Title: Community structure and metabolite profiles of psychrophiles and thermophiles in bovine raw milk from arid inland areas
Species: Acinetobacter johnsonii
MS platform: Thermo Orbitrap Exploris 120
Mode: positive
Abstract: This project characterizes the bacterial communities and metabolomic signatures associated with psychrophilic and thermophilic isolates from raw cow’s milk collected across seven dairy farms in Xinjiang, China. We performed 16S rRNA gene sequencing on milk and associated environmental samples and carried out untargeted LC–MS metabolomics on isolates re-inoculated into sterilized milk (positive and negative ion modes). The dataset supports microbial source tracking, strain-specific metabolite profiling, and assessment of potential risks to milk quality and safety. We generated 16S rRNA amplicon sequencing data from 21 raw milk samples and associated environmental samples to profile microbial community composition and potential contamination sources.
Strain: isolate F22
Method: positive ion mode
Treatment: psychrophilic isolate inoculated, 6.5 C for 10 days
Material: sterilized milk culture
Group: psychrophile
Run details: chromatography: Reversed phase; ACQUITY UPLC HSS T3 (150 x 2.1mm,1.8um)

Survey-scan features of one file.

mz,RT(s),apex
784.5794,418,1.8e5
918.7248,418,1.6e5
371.1023,418,1.4e5
861.6343,418,1.4e5
717.4478,418,1.3e5
696.4674,418,2.9e5
781.7640,418,2.3e5
843.4135,418,2.2e5
122.0968,418,1.9e5
556.1567,418,1.7e5
810.6014,418,1.6e5
628.5016,418,1.4e5
596.9776,419,2.3e5
639.4101,419,2.1e5
487.3620,419,1.7e5
971.4592,419,1.7e5
199.1812,419,1.6e5
725.3863,419,1.4e5
594.6843,419,1.4e5
377.3257,419,2.3e5
859.0294,419,1.5e5
464.3598,419,1.4e5
468.3909,419,1.3e5
832.2440,419,1.2e5
830.0957,419,3.5e5
721.5100,419,2.6e5
172.1338,419,2.1e5
372.3273,419,1.4e5
381.3531,419,1.3e5
843.8144,420,2.9e5
333.2363,420,2.3e5
441.3948,420,2.2e5
570.9147,420,2.2e5
669.1774,420,2.1e5
111.9687,420,1.6e5
975.7788,420,1.4e5
849.2028,420,3.8e5
595.3828,420,3.7e5
369.3933,420,2.3e5
484.4740,420,2.3e5
844.0129,420,2.2e5
689.2007,420,1.9e5
223.0644,420,1.8e5
384.2092,420,1.7e5
863.6204,420,1.6e5
973.9371,420,1.6e5
847.6161,421,3.2e5
111.5221,421,2.7e5
601.5766,421,2.2e5
863.8162,421,2.2e5
779.5510,421,1.8e5
891.6988,421,1.5e5
409.4417,421,2.0e5
552.3609,421,1.7e5
457.3518,421,1.4e5
298.2749,421,2.0e5
746.4529,422,3.4e5
858.8280,422,3.2e5
555.5558,422,2.4e5
131.5338,422,2.4e5
972.9497,422,2.4e5
324.2907,422,3.9e5
829.5939,422,3.9e5
797.5846,422,3.7e5
864.2170,422,3.3e5
840.2092,422,3.0e5
717.5259,422,2.7e5
111.0079,422,2.5e5
865.2088,422,2.1e5
540.4487,422,1.9e5
760.5849,422,1.8e5
850.2214,422,3.5e5
782.7550,422,3.4e5
848.8043,422,3.0e5
158.1544,422,2.7e5
429.3201,422,2.5e5
262.1810,422,2.4e5
429.3738,422,2.4e5
123.9647,422,2.2e5
399.3093,422,1.9e5
864.0159,422,3.3e5
319.3006,422,2.6e5
731.4932,422,2.5e5
544.3422,422,2.4e5
850.0244,422,2.3e5
658.4764,422,2.2e5
970.6085,422,1.7e5
137.9879,422,1.7e5
812.9866,422,1.5e5
861.8322,423,3.2e5
855.8233,423,1.7e5
859.4177,423,2.7e5
526.5202,423,2.1e5
123.0920,423,2.0e5
828.3992,423,1.9e5
235.2063,423,1.7e5
339.2904,423,1.6e5
628.5020,423,1.5e5
544.8424,423,2.6e5
286.2748,423,2.0e5
